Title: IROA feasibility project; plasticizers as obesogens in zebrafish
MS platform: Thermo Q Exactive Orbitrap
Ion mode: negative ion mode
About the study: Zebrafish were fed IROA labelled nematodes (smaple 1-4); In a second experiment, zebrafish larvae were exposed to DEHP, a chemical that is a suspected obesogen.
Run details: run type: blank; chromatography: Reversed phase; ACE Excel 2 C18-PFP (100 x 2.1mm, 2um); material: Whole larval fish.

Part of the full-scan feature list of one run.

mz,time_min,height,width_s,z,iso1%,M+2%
180.999,3.09,2.1e4,3,-,-,-
89.077,3.10,4.5e4,5,-,-,-
88.899,3.11,1.3e5,2,-,-,-
211.981,3.11,1.8e4,1,-,-,-
238.877,3.11,2.4e4,8,-,-,-
302.899,3.13,2.3e4,1,-,-,-
157.979,3.13,2.0e4,1,-,-,-
440.884,3.13,1.8e4,3,-,-,-
117.115,3.14,1.7e4,1,-,-,-
89.010,3.15,1.8e5,13,-,-,-
88.901,3.15,1.5e5,2,-,-,-
134.036,3.15,2.4e4,3,-,-,-
219.893,3.17,2.2e4,1,-,-,-
88.901,3.18,1.0e5,1,-,-,-
203.983,3.18,1.7e4,2,-,-,-
216.939,3.18,1.8e4,13,-,-,-
88.899,3.19,1.6e5,1,-,-,-
446.900,3.19,2.1e4,2,-,-,-
344.880,3.20,1.9e4,2,-,-,-
318.829,3.20,1.8e4,2,-,-,-
89.076,3.22,1.6e5,1,-,-,-
202.970,3.22,4.3e4,223,-,-,-
144.945,3.22,2.0e4,5,-,-,-
256.902,3.25,2.1e4,6,-,-,-
196.921,3.26,7.1e4,255,-,-,-
94.924,3.27,1.8e4,2,-,-,-
88.901,3.28,8.9e4,2,-,-,-
89.075,3.28,1.6e5,3,-,-,-
88.899,3.29,1.4e5,2,-,-,-
88.965,3.29,1.7e5,6,-,-,-
265.048,3.30,1.9e4,1,-,-,-
100.988,3.31,8.7e4,29,-,-,-
263.939,3.31,2.1e4,6,-,-,-
299.859,3.32,1.9e4,1,-,-,-
136.932,3.33,2.3e4,7,-,-,-
162.989,3.33,2.3e4,2,-,-,-
160.918,3.33,2.2e4,2,-,-,-
198.894,3.34,2.3e4,2,-,-,-
313.946,3.34,1.7e4,1,-,-,-
134.865,3.34,2.7e4,3,-,-,-
374.912,3.35,2.4e4,3,-,-,-
219.893,3.35,2.0e4,3,-,-,-
330.923,3.35,2.3e4,3,-,-,-
230.975,3.35,1.8e4,3,-,-,-
80.975,3.38,3.6e4,38,-,-,-
180.999,3.38,2.3e4,1,-,-,-
97.004,3.40,1.7e4,3,-,-,-
89.075,3.41,1.7e5,1,-,-,-
94.924,3.41,1.8e4,2,-,-,-
120.002,3.41,1.7e4,2,-,-,-
244.045,3.41,2.7e4,5,-,-,-
88.901,3.42,1.0e5,1,-,-,-
132.995,3.42,5.7e4,9,-,-,-
204.980,3.42,5.5e4,205,-,-,-
322.062,3.42,2.7e4,4,-,-,-
119.947,3.42,2.3e4,5,-,-,-
185.083,3.42,2.0e4,4,-,-,-
248.054,3.42,2.0e4,3,-,-,-
144.945,3.42,1.9e4,3,-,-,-
316.044,3.42,5.2e4,4,-,-,-
148.990,3.42,1.8e4,3,-,-,-
180.066,3.43,8.4e4,4,-,-,-
210.972,3.43,2.7e4,5,-,-,-
212.966,3.43,2.5e4,5,-,-,-
360.034,3.43,2.1e4,4,-,-,-
384.032,3.43,1.8e4,1,-,-,-
254.073,3.43,1.9e5,5,1,6,-
395.163,3.43,1.8e4,2,-,-,-
114.984,3.43,1.8e4,5,-,-,-
298.063,3.44,4.0e4,4,-,-,-
302.899,3.44,1.8e4,2,-,-,-
248.087,3.44,3.4e4,5,-,-,-
131.998,3.44,1.8e4,3,-,-,-
180.999,3.44,1.7e4,1,-,-,-
203.983,3.45,1.7e4,4,-,-,-
211.981,3.46,1.8e4,3,-,-,-
129.019,3.46,1.8e5,5,1,7,-
88.899,3.46,1.5e5,2,-,-,-
89.075,3.46,1.5e5,3,-,-,-
232.974,3.46,8.4e4,233,-,-,-
298.916,3.46,3.8e4,8,-,-,-
231.978,3.46,2.6e4,7,-,-,-
88.901,3.47,1.2e5,1,-,-,-
144.945,3.48,2.2e4,3,-,-,-
352.931,3.48,2.0e4,8,-,-,-
88.901,3.49,8.8e4,2,-,-,-
118.992,3.49,2.0e4,24,-,-,-
120.002,3.50,1.8e4,3,-,-,-
219.949,3.50,1.8e4,3,-,-,-
89.075,3.53,1.7e5,1,-,-,-
88.902,3.53,8.3e4,1,-,-,-
88.899,3.54,1.6e5,1,-,-,-
318.829,3.54,1.8e4,3,-,-,-
72.992,3.55,1.9e5,40,-,-,-
88.965,3.55,1.7e5,10,-,-,-
198.894,3.58,2.2e4,3,-,-,-
258.971,3.58,1.7e4,4,-,-,-
88.901,3.59,1.0e5,2,-,-,-
344.880,3.60,1.8e4,2,-,-,-
212.966,3.60,1.9e4,3,-,-,-
170.921,3.60,1.7e4,1,-,-,-
263.939,3.62,1.8e4,2,-,-,-
89.076,3.62,9.1e4,6,-,-,-
213.038,3.62,2.5e4,2,-,-,-
162.839,3.62,2.1e4,5,-,-,-
188.913,3.62,7.5e4,250,-,-,-
127.040,3.63,2.4e4,3,-,-,-
113.024,3.63,2.2e4,3,-,-,-
536.897,3.63,2.0e4,3,-,-,-
114.989,3.64,1.9e4,2,-,-,-
145.051,3.65,1.6e5,5,-,-,-
89.074,3.65,1.2e5,1,-,-,-
88.899,3.65,1.3e5,1,-,-,-
118.966,3.65,1.7e4,1,-,-,-
82.971,3.67,1.8e4,5,-,-,-
219.893,3.68,2.2e4,3,-,-,-
330.923,3.68,1.8e4,4,-,-,-
100.988,3.69,8.2e4,22,-,-,-
198.894,3.69,2.2e4,3,-,-,-
112.989,3.69,1.9e4,7,-,-,-
226.928,3.70,2.0e4,2,-,-,-
89.075,3.70,1.5e5,1,-,-,-
88.901,3.71,9.3e4,1,-,-,-
101.007,3.71,2.3e4,2,-,-,-
88.966,3.72,1.9e5,9,-,-,-
89.076,3.73,8.0e4,2,-,-,-
307.928,3.73,5.4e4,240,-,-,-
80.975,3.73,3.5e4,39,-,-,-
157.979,3.73,2.4e4,3,-,-,-
229.963,3.74,2.2e4,6,-,-,-
88.899,3.74,1.2e5,1,-,-,-
92.007,3.74,6.8e4,85,-,-,-
232.902,3.75,8.4e4,242,-,-,-
89.011,3.77,1.1e5,2,-,-,-
127.015,3.77,1.9e4,3,-,-,-
160.918,3.77,2.3e4,3,-,-,-
89.075,3.78,1.7e5,2,-,-,-
88.899,3.78,1.4e5,2,-,-,-
88.902,3.78,9.6e4,3,-,-,-
352.931,3.78,1.8e4,2,-,-,-
89.010,3.80,1.8e5,43,-,-,-
114.989,3.80,1.8e4,3,-,-,-
310.917,3.80,2.0e4,2,-,-,-
89.075,3.81,1.6e5,2,-,-,-
88.899,3.81,1.7e5,2,-,-,-
642.859,3.81,1.7e4,1,-,-,-
120.002,3.81,1.9e4,2,-,-,-
219.893,3.82,2.2e4,4,-,-,-
222.096,3.82,2.5e4,5,-,-,-
178.957,3.83,3.2e4,8,-,-,-
211.981,3.83,1.7e4,2,-,-,-
230.114,3.83,5.3e4,5,-,-,-
88.902,3.85,1.1e5,1,-,-,-
89.075,3.87,1.8e5,2,-,-,-
88.899,3.87,1.6e5,2,-,-,-
111.973,3.87,3.5e4,139,-,-,-
88.965,3.88,1.8e5,23,-,-,-
310.931,3.88,2.0e4,7,-,-,-
156.962,3.88,3.0e4,25,-,-,-
89.024,3.90,2.9e4,6,-,-,-
374.912,3.91,2.3e4,12,-,-,-
286.933,3.91,2.2e4,1,-,-,-
136.932,3.91,2.1e4,5,-,-,-
89.075,3.92,1.6e5,2,-,-,-
160.842,3.92,1.9e4,4,-,-,-
186.965,3.93,9.7e4,245,-,-,-
446.899,3.93,2.0e4,4,-,-,-
308.914,3.93,2.1e4,5,-,-,-
298.916,3.94,2.7e4,7,-,-,-
180.999,3.95,2.0e4,3,-,-,-
246.109,3.95,1.8e4,3,-,-,-
162.839,3.98,1.7e4,4,-,-,-
89.077,3.99,5.4e4,2,-,-,-
82.971,3.99,1.7e4,1,-,-,-
263.939,3.99,2.2e4,5,-,-,-
88.902,4.00,7.2e4,2,-,-,-
89.075,4.01,1.6e5,1,-,-,-
160.918,4.01,2.1e4,3,-,-,-
88.900,4.01,1.5e5,1,-,-,-
238.877,4.01,2.2e4,5,-,-,-
117.056,4.02,7.0e4,5,-,-,-
72.992,4.02,1.7e5,6,-,-,-
118.992,4.03,2.3e4,22,-,-,-
330.922,4.03,1.9e4,2,-,-,-
344.880,4.03,1.9e4,2,-,-,-
94.924,4.03,1.8e4,2,-,-,-
136.932,4.04,2.3e4,3,-,-,-
138.965,4.04,5.4e4,234,-,-,-
144.923,4.06,3.0e4,30,-,-,-
198.894,4.06,2.4e4,3,-,-,-
256.902,4.06,2.1e4,4,-,-,-
310.931,4.07,2.3e4,3,-,-,-
88.901,4.08,7.8e4,3,-,-,-
536.897,4.09,1.8e4,1,-,-,-
72.992,4.11,1.7e5,15,-,-,-
246.944,4.11,3.5e4,31,-,-,-
240.910,4.11,6.0e4,238,-,-,-
197.940,4.11,1.8e4,4,-,-,-
344.880,4.11,1.8e4,3,-,-,-
89.010,4.12,1.8e5,18,-,-,-
130.014,4.12,2.2e4,6,-,-,-
313.946,4.12,1.8e4,3,-,-,-
88.899,4.13,1.1e5,2,-,-,-
259.876,4.13,3.7e4,5,-,-,-
98.024,4.13,2.0e4,5,-,-,-
89.075,4.14,1.2e5,2,-,-,-
88.901,4.14,1.2e5,3,-,-,-
212.966,4.15,1.7e4,1,-,-,-
238.877,4.16,2.5e4,4,-,-,-
290.933,4.16,2.0e4,3,-,-,-
89.076,4.16,1.1e5,1,-,-,-
440.884,4.16,2.1e4,5,-,-,-
88.965,4.18,1.7e5,5,-,-,-
196.941,4.18,1.8e4,4,-,-,-
89.075,4.19,1.2e5,2,-,-,-
536.897,4.19,1.8e4,3,-,-,-
284.918,4.21,4.8e4,245,-,-,-
352.931,4.22,2.1e4,5,-,-,-
230.975,4.22,2.2e4,4,-,-,-
219.893,4.22,2.1e4,2,-,-,-
268.953,4.24,3.5e4,115,-,-,-
89.075,4.24,1.5e5,1,-,-,-
112.989,4.24,1.7e4,1,-,-,-
88.899,4.25,1.1e5,2,-,-,-
89.077,4.25,6.6e4,5,-,-,-
231.978,4.25,2.2e4,5,-,-,-
286.934,4.25,2.1e4,3,-,-,-
160.918,4.28,2.4e4,1,-,-,-
229.963,4.28,2.3e4,4,-,-,-
118.992,4.30,2.0e4,6,-,-,-
115.015,4.32,2.3e4,2,-,-,-
88.899,4.34,1.6e5,3,-,-,-
219.949,4.34,1.9e4,3,-,-,-
180.999,4.35,1.8e4,1,-,-,-
240.928,4.35,9.3e4,301,-,-,-
112.989,4.35,1.9e4,2,-,-,-
88.902,4.37,7.9e4,2,-,-,-
89.077,4.38,7.2e4,3,-,-,-
88.899,4.39,1.4e5,3,-,-,-
100.988,4.40,9.6e4,45,-,-,-
88.902,4.40,8.0e4,1,-,-,-
212.966,4.40,1.9e4,2,-,-,-
72.992,4.42,1.7e5,11,-,-,-
308.930,4.42,1.9e4,3,-,-,-
88.965,4.43,1.8e5,13,-,-,-
219.893,4.43,2.4e4,3,-,-,-
352.931,4.43,2.2e4,7,-,-,-
116.035,4.43,1.9e4,2,-,-,-
536.897,4.44,1.8e4,1,-,-,-
299.859,4.44,1.8e4,1,-,-,-
446.899,4.45,1.7e4,2,-,-,-
78.958,4.47,2.3e4,1,-,-,-
89.075,4.48,1.7e5,2,-,-,-
88.902,4.48,6.9e4,1,-,-,-
162.839,4.48,1.9e4,2,-,-,-
302.898,4.48,1.8e4,1,-,-,-
89.077,4.50,6.0e4,7,-,-,-
248.960,4.50,3.4e4,48,-,-,-
134.865,4.50,2.7e4,9,-,-,-
88.965,4.51,1.8e5,16,-,-,-
160.918,4.51,2.0e4,2,-,-,-
112.989,4.51,1.8e4,2,-,-,-
144.945,4.52,2.0e4,3,-,-,-
299.859,4.52,1.7e4,1,-,-,-
88.899,4.53,1.4e5,3,-,-,-
226.928,4.53,1.7e4,2,-,-,-
269.855,4.54,1.9e4,3,-,-,-
308.915,4.55,2.3e4,4,-,-,-
286.934,4.55,2.0e4,2,-,-,-
136.932,4.56,2.1e4,3,-,-,-
172.970,4.56,4.0e4,161,-,-,-
89.010,4.59,1.8e5,11,-,-,-
88.899,4.59,1.5e5,3,-,-,-
88.967,4.59,1.3e5,1,-,-,-
230.975,4.60,2.5e4,3,-,-,-
88.902,4.63,8.1e4,2,-,-,-
238.877,4.63,2.6e4,7,-,-,-
88.899,4.63,1.6e5,1,-,-,-
212.966,4.65,1.9e4,3,-,-,-
230.976,4.65,2.3e4,1,-,-,-
72.992,4.66,1.9e5,13,-,-,-
100.988,4.66,8.5e4,27,-,-,-
131.035,4.66,5.8e4,5,-,-,-
219.893,4.66,2.4e4,6,-,-,-
302.899,4.66,1.9e4,4,-,-,-
88.899,4.67,1.2e5,1,-,-,-
310.931,4.67,1.9e4,4,-,-,-
196.941,4.67,1.9e4,3,-,-,-
231.978,4.67,2.6e4,6,-,-,-
88.901,4.68,8.7e4,2,-,-,-
120.002,4.68,2.1e4,3,-,-,-
112.989,4.68,1.9e4,2,-,-,-
89.010,4.69,1.7e5,9,-,-,-
198.894,4.69,2.6e4,10,-,-,-
72.992,4.72,1.8e5,7,-,-,-
312.895,4.72,3.7e4,11,-,-,-
536.897,4.72,1.8e4,1,-,-,-
89.075,4.74,1.3e5,1,-,-,-
88.899,4.74,1.2e5,2,-,-,-
130.014,4.74,2.2e4,5,-,-,-
82.971,4.74,1.9e4,7,-,-,-
89.076,4.74,7.3e4,1,-,-,-
222.947,4.75,3.2e4,92,-,-,-
198.917,4.77,1.7e4,2,-,-,-
89.074,4.77,1.4e5,2,-,-,-
352.931,4.78,1.9e4,4,-,-,-
89.075,4.79,1.7e5,1,-,-,-
308.914,4.79,2.3e4,10,-,-,-
330.922,4.79,1.9e4,2,-,-,-
148.944,4.79,2.5e4,5,-,-,-
238.877,4.81,2.2e4,4,-,-,-
178.884,4.81,2.2e4,1,-,-,-
94.924,4.81,1.7e4,1,-,-,-
244.926,4.82,1.7e4,2,-,-,-
120.002,4.83,2.1e4,4,-,-,-
88.902,4.84,9.8e4,1,-,-,-
330.922,4.84,2.2e4,2,-,-,-
72.992,4.84,1.7e5,6,-,-,-
88.899,4.86,1.9e5,3,-,-,-
88.965,4.87,1.8e5,13,-,-,-
117.114,4.87,1.8e4,4,-,-,-
170.941,4.87,3.8e4,344,-,-,-
172.940,4.88,1.9e5,282,-,-,-
440.885,4.89,2.1e4,6,-,-,-
180.999,4.89,2.0e4,3,-,-,-
446.899,4.90,1.7e4,3,-,-,-
157.979,4.90,2.5e4,3,-,-,-
313.945,4.90,1.7e4,3,-,-,-
89.011,4.91,1.2e5,2,-,-,-
202.941,4.91,7.1e4,235,-,-,-
88.899,4.92,1.4e5,1,-,-,-
78.958,4.93,2.2e4,6,-,-,-
88.899,4.94,8.7e4,2,-,-,-
160.918,4.94,2.1e4,2,-,-,-
536.897,4.95,1.8e4,1,-,-,-
219.893,4.95,1.7e4,2,-,-,-
302.898,4.95,2.3e4,1,-,-,-
198.894,4.95,2.3e4,7,-,-,-
352.931,4.97,1.8e4,7,-,-,-
89.075,4.98,1.6e5,1,-,-,-
328.907,4.98,3.3e4,24,-,-,-
88.901,4.99,9.6e4,1,-,-,-
144.945,4.99,2.0e4,2,-,-,-
226.928,5.00,1.7e4,1,-,-,-
89.076,5.03,1.6e5,1,-,-,-
88.901,5.03,1.1e5,1,-,-,-
290.947,5.03,3.0e4,31,-,-,-
78.958,5.03,2.0e4,7,-,-,-
330.922,5.03,2.0e4,8,-,-,-
263.939,5.05,1.9e4,3,-,-,-
246.970,5.06,2.8e4,7,-,-,-
286.934,5.07,1.7e4,2,-,-,-
89.075,5.07,1.7e5,2,-,-,-
88.899,5.07,1.2e5,1,-,-,-
178.984,5.09,1.3e5,300,-,-,-
180.999,5.09,2.0e4,6,-,-,-
198.894,5.10,2.1e4,4,-,-,-
100.988,5.10,8.8e4,41,-,-,-
89.076,5.11,1.9e5,1,-,-,-
112.989,5.11,2.0e4,1,-,-,-
88.899,5.11,1.6e5,2,-,-,-
308.930,5.12,2.0e4,3,-,-,-
118.992,5.12,2.3e4,49,-,-,-
149.009,5.13,1.7e4,1,-,-,-
344.880,5.14,1.7e4,1,-,-,-
117.115,5.14,1.9e4,1,-,-,-
88.901,5.15,1.4e5,2,-,-,-
256.955,5.15,5.1e4,235,-,-,-
100.985,5.16,2.3e4,9,-,-,-
219.893,5.17,2.5e4,5,-,-,-
160.918,5.18,2.1e4,3,-,-,-
117.986,5.19,1.4e5,307,-,-,-
162.839,5.20,1.8e4,2,-,-,-
88.899,5.21,1.6e5,2,-,-,-
89.011,5.21,1.5e5,4,-,-,-
157.979,5.21,2.3e4,1,-,-,-
229.963,5.22,2.4e4,5,-,-,-
134.994,5.22,1.3e5,243,-,-,-
78.958,5.23,2.1e4,5,-,-,-
89.076,5.23,8.6e4,2,-,-,-
334.920,5.23,7.0e4,238,-,-,-
89.010,5.23,1.7e5,13,-,-,-
299.859,5.24,1.8e4,3,-,-,-
231.978,5.24,1.8e4,4,-,-,-
224.963,5.26,3.8e4,247,-,-,-
132.868,5.27,2.4e4,15,-,-,-
256.902,5.27,2.4e4,2,-,-,-
88.901,5.28,1.5e5,2,-,-,-
130.014,5.28,2.5e4,4,-,-,-
286.934,5.28,1.8e4,4,-,-,-
219.949,5.28,1.7e4,2,-,-,-
88.965,5.29,1.8e5,7,-,-,-
118.987,5.29,4.9e4,238,-,-,-
112.989,5.29,2.2e4,3,-,-,-
299.859,5.31,2.0e4,1,-,-,-
440.885,5.33,1.9e4,3,-,-,-
82.971,5.33,2.1e4,5,-,-,-
115.015,5.35,2.3e4,2,-,-,-
238.877,5.36,2.5e4,2,-,-,-
127.015,5.37,1.8e4,1,-,-,-
